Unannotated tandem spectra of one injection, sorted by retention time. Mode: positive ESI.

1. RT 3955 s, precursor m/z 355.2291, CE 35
• 267.2269[46]
• 313.8069[314]
• 319.3749[61]
• 326.3562[94]
• 327.3808[56]
• 337.3127[1000]

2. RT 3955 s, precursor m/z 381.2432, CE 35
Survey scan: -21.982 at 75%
• 281.2715[60]
• 299.1547[61]
• 309.0440[45]
• 321.1326[58]
• 337.0370[83]
• 339.2274[75]
• 339.9977[70]
• 345.3962[56]
• 363.3968[1000]
• 364.2724[70]
• 368.3209[49]

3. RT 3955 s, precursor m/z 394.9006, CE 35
• 337.3097[50]
• 353.3396[55]
• 375.7415[48]
• 377.2721[1000]
• 385.6828[51]

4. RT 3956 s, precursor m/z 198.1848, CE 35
• 69.0275[434]
• 72.0915[185]
• 79.0079[265]
• 81.0351[573]
• 82.9270[1000]
• 93.0044[524]
• 95.0096[630]
• 97.0290[956]
• 100.0627[409]
• 107.0631[526]
• 111.1350[371]
• 114.1068[402]
• 120.9904[479]
• 125.0869[167]
• 128.0827[355]
• 157.0485[219]
• 163.1013[194]
• 180.1915[364]

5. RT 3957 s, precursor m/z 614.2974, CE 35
• 282.3154[177]
• 313.0087[284]
• 448.4043[333]
• 509.6818[162]
• 533.5742[233]
• 534.4190[179]
• 553.3432[179]
• 561.2147[210]
• 568.3040[225]
• 569.4101[211]
• 578.1121[307]
• 582.2715[428]
• 586.1440[288]
• 595.6268[834]
• 596.4086[1000]
• 597.0983[450]
• 602.3028[211]
• 605.3721[586]

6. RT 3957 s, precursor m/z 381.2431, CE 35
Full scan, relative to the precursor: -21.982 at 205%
• 269.0840[42]
• 309.3226[48]
• 339.0962[45]
• 339.9261[81]
• 345.3948[47]
• 360.1791[53]
• 363.3071[1000]

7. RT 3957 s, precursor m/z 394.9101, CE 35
• 376.3120[163]
• 377.3710[1000]
• 385.9401[84]

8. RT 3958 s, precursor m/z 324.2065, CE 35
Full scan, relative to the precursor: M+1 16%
• 268.1624[1000]

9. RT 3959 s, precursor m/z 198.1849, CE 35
• 69.0558[351]
• 72.0120[152]
• 79.0716[197]
• 81.0535[514]
• 83.0656[711]
• 85.0109[132]
• 93.0336[410]
• 94.9849[370]
• 97.0450[1000]
• 100.0645[198]
• 107.0568[525]
• 111.0038[292]
• 121.1331[459]
• 125.0292[127]
• 128.1150[169]
• 134.8871[99]
• 157.0446[302]
• 180.0412[265]

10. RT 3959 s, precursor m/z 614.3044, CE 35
• 386.4338[97]
• 396.4625[65]
• 399.4588[73]
• 452.2294[69]
• 498.5919[97]
• 507.9351[139]
• 511.5750[139]
• 513.1678[70]
• 533.5300[267]
• 555.8405[71]
• 556.5681[83]
• 568.3021[66]
• 573.7268[124]
• 577.8780[115]
• 595.2695[377]
• 596.3822[1000]
• 597.0905[113]
• 604.1623[92]

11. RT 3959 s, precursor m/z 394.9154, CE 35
• 376.4034[185]
• 377.3799[1000]

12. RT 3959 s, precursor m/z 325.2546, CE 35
• 268.1629[260]
• 269.1375[1000]
• 307.2335[172]

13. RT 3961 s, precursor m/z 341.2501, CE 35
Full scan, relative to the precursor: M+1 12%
• 325.2479[1000]

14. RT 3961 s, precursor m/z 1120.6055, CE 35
• 758.2362[441]
• 956.1331[170]
• 966.6399[105]
• 1022.6436[155]
• 1051.7172[111]
• 1076.5651[479]
• 1083.2114[1000]
• 1084.1035[182]
• 1091.7965[132]
• 1100.7029[315]
• 1102.0692[413]

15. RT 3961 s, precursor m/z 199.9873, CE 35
• 158.9491[1000]

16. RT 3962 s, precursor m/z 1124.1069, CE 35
• 475.0398[353]
• 792.1390[446]
• 838.3832[873]
• 870.4073[288]
• 893.8492[289]
• 923.0590[1000]
• 986.0664[340]
• 992.2971[693]
• 1045.9666[297]
• 1105.7031[810]

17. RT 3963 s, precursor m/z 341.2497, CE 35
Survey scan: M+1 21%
• 325.1918[1000]

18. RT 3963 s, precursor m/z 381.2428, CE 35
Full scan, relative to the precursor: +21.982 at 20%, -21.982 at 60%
• 291.0803[46]
• 293.1713[44]
• 321.3169[46]
• 363.4034[1000]

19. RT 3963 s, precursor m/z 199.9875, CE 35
• 158.8696[1000]

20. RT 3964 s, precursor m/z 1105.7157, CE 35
• 982.2394[382]
• 1059.8433[1000]
• 1069.0680[526]
• 1089.9781[215]

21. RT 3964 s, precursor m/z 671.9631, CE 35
• 451.1652[106]
• 496.5971[120]
• 528.4582[142]
• 567.4019[186]
• 573.4959[155]
• 590.0314[287]
• 608.4343[131]
• 610.1384[124]
• 610.8128[111]
• 625.8384[131]
• 631.2972[134]
• 636.1314[278]
• 641.6162[245]
• 646.6389[126]
• 649.9641[105]
• 653.4749[1000]
• 654.4554[366]
• 663.2242[197]

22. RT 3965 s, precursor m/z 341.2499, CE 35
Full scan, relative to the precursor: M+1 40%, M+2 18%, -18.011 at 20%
• 325.3088[1000]

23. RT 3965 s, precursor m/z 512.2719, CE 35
• 233.8884[96]
• 286.3289[114]
• 301.0017[144]
• 378.4360[153]
• 424.6855[341]
• 429.2680[183]
• 436.4421[126]
• 442.4415[305]
• 452.0635[327]
• 462.3804[93]
• 463.0780[135]
• 477.0869[260]
• 486.8145[132]
• 491.5168[105]
• 493.4314[460]
• 494.5945[1000]
• 495.5019[125]
• 499.0162[452]

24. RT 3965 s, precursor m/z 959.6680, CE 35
• 487.0137[107]
• 807.4410[120]
• 813.7665[216]
• 834.1082[141]
• 867.3245[142]
• 902.2922[140]
• 913.9542[80]
• 920.9167[191]
• 923.4379[176]
• 941.1853[1000]

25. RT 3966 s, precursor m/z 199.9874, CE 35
• 158.8643[1000]

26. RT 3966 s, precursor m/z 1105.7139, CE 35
• 966.9718[355]
• 1059.5728[632]
• 1067.9194[286]
• 1087.5134[1000]

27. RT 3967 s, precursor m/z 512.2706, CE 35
• 181.1481[110]
• 251.2823[94]
• 271.9277[119]
• 337.1447[166]
• 391.0538[98]
• 394.8884[81]
• 396.7277[77]
• 422.1294[79]
• 466.3582[69]
• 468.2463[95]
• 470.8814[155]
• 473.5142[162]
• 483.3455[120]
• 484.9655[114]
• 490.3473[160]
• 494.4162[1000]
• 495.3449[482]
• 503.3092[120]

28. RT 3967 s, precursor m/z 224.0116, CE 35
• 153.1054[57]
• 182.8883[1000]
• 200.8829[91]
• 206.0928[51]
• 207.0525[271]
• 208.0666[218]
• 208.7897[41]
• 210.0600[49]

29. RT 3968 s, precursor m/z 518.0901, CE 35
• 252.2648[129]
• 255.2676[113]
• 325.0737[88]
• 371.9893[108]
• 386.1215[69]
• 391.4617[248]
• 443.4421[70]
• 453.9630[168]
• 455.2488[100]
• 471.4915[512]
• 473.1617[87]
• 474.3821[133]
• 476.9924[357]
• 485.2442[71]
• 499.4520[474]
• 500.2946[1000]
• 503.2601[144]
• 508.7116[232]

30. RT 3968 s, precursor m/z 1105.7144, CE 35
• 814.0574[247]
• 903.2932[106]
• 945.8822[541]
• 980.1130[317]
• 1047.6630[417]
• 1086.9547[138]
• 1088.1299[632]
• 1089.6437[1000]

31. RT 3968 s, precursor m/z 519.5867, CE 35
• 241.1678[220]
• 301.2067[239]
• 303.9882[204]
• 407.5002[392]
• 428.8679[204]
• 438.3687[214]
• 447.3886[445]
• 461.4959[271]
• 467.1016[241]
• 473.1530[238]
• 476.4537[314]
• 477.8389[252]
• 484.0739[270]
• 488.2925[490]
• 492.3851[189]
• 501.3945[1000]
• 502.6049[561]
• 510.2454[392]

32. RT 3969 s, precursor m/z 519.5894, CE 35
• 236.9726[143]
• 281.2133[315]
• 392.8777[143]
• 427.3217[136]
• 433.3013[135]
• 449.3376[454]
• 457.2914[384]
• 467.7454[149]
• 473.7266[178]
• 475.2241[111]
• 476.2021[185]
• 478.0173[178]
• 489.9848[198]
• 500.5585[255]
• 501.3036[1000]
• 503.4457[235]
• 505.2518[318]
• 511.9769[215]

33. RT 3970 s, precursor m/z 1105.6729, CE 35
• 923.8693[820]
• 1006.2948[302]
• 1043.8516[434]
• 1050.8694[481]
• 1062.7188[124]
• 1086.5729[382]
• 1087.7249[1000]
• 1095.7909[134]
• 1105.6813[433]

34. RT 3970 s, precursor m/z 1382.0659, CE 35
• 1327.9653[1000]

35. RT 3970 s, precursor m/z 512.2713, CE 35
• 177.0900[161]
• 267.2516[150]
• 302.0628[181]
• 318.8030[327]
• 353.2051[165]
• 361.3954[245]
• 363.8968[254]
• 367.1205[153]
• 390.4020[241]
• 421.1413[161]
• 452.4414[351]
• 470.4684[349]
• 481.3370[149]
• 488.9673[185]
• 494.2742[1000]
• 495.4045[345]
• 496.0632[160]
• 502.8379[208]

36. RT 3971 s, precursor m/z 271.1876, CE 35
• 129.0345[51]
• 147.0881[50]
• 211.1291[42]
• 229.0352[58]
• 253.1942[1000]

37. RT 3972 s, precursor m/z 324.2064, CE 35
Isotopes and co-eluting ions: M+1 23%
• 247.2892[43]
• 268.1889[625]
• 269.1551[1000]
• 307.2677[187]

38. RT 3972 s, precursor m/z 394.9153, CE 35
• 227.1747[40]
• 335.2204[43]
• 358.4047[43]
• 376.4078[255]
• 377.3123[1000]

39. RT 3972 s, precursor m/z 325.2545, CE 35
• 247.2969[44]
• 268.1632[329]
• 269.1801[1000]
• 307.1989[175]

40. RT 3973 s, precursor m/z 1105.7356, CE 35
• 515.4532[431]
• 974.5688[370]
• 1047.3103[760]
• 1048.4159[727]
• 1059.8241[1000]

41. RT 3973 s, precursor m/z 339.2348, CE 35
• 146.9070[59]
• 209.0115[46]
• 245.2575[60]
• 293.2153[66]
• 298.1274[54]
• 303.1987[111]
• 321.2485[1000]

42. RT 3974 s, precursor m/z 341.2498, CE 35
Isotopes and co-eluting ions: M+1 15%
• 322.7385[62]
• 323.3713[1000]

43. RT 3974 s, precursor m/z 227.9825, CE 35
• 186.9709[1000]
• 207.1899[43]
• 210.0490[69]

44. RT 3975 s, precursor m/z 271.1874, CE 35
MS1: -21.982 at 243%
• 143.0380[74]
• 156.9613[44]
• 253.0932[1000]

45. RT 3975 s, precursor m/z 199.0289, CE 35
• 69.0365[360]
• 78.9343[171]
• 80.9707[365]
• 83.0186[728]
• 85.9984[140]
• 92.9329[263]
• 94.9648[331]
• 97.0072[667]
• 99.9884[238]
• 106.9601[399]
• 111.1041[292]
• 114.0590[224]
• 121.1094[350]
• 125.1228[119]
• 128.1532[164]
• 158.0252[1000]
• 180.1748[119]
• 181.1602[178]

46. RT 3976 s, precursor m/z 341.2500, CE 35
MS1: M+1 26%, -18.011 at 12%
• 135.1233[50]
• 247.2934[64]
• 323.2435[1000]

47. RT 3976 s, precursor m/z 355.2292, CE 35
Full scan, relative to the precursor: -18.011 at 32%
• 313.8354[280]
• 319.2699[49]
• 331.7098[73]
• 337.2649[1000]

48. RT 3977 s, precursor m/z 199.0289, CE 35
• 66.9651[121]
• 69.0178[264]
• 72.0741[103]
• 78.9915[160]
• 80.9536[281]
• 83.0160[551]
• 92.9359[236]
• 95.0275[340]
• 96.9726[589]
• 99.9894[236]
• 107.0725[379]
• 110.9658[229]
• 113.9575[262]
• 121.0944[285]
• 125.1346[111]
• 128.1287[143]
• 157.9032[1000]
• 181.1930[108]

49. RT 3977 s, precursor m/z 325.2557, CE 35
• 268.1646[250]
• 269.2012[1000]
• 307.3141[159]

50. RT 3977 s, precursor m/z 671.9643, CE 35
• 282.1861[235]
• 463.3791[128]
• 483.1256[94]
• 541.3655[209]
• 559.6219[117]
• 569.3316[100]
• 571.4780[221]
• 599.9337[247]
• 625.7729[140]
• 627.1079[396]
• 629.2126[147]
• 635.4759[537]
• 643.9877[226]
• 653.1135[1000]
• 654.2055[501]
• 663.2173[165]
• 664.7979[176]
• 669.4582[162]

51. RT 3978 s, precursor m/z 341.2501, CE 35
• 247.2531[53]
• 323.2859[1000]

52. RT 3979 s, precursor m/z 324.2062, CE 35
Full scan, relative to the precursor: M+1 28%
• 247.3132[62]
• 268.1753[1000]
• 269.1948[931]
• 307.2103[180]

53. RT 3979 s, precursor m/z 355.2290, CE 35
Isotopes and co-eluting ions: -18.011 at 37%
• 266.9887[49]
• 313.7417[323]
• 319.1398[82]
• 337.2670[1000]

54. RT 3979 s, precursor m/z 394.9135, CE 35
• 337.2238[52]
• 349.2667[51]
• 376.4167[346]
• 377.2713[1000]
• 378.2676[40]

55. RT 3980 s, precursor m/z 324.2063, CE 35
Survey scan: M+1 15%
• 268.1888[1000]

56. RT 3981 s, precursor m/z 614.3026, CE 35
• 309.3046[81]
• 335.1122[167]
• 380.8243[120]
• 517.9838[94]
• 533.5195[312]
• 534.5516[223]
• 552.9718[75]
• 557.4706[171]
• 568.1457[216]
• 569.6313[170]
• 570.5031[100]
• 571.1725[84]
• 577.5834[101]
• 595.7558[1000]
• 596.4119[937]
• 597.5887[215]
• 598.5835[272]
• 604.6587[96]

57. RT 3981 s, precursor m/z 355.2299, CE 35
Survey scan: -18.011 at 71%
• 267.0145[58]
• 313.8595[278]
• 319.3271[60]
• 326.4031[128]
• 336.6532[250]
• 337.3082[1000]

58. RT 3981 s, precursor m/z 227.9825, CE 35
• 186.9976[1000]
• 210.1742[50]

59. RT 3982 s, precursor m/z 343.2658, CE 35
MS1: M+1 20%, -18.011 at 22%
• 303.0681[46]
• 308.3322[40]
• 315.2582[48]
• 326.3181[1000]

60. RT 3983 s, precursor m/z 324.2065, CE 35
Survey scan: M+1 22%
• 268.1854[1000]

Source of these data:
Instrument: LTQ-FT (Thermo Fisher Scientific)
This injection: blank injection
Data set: LC-MS analysis of parsley
Accession: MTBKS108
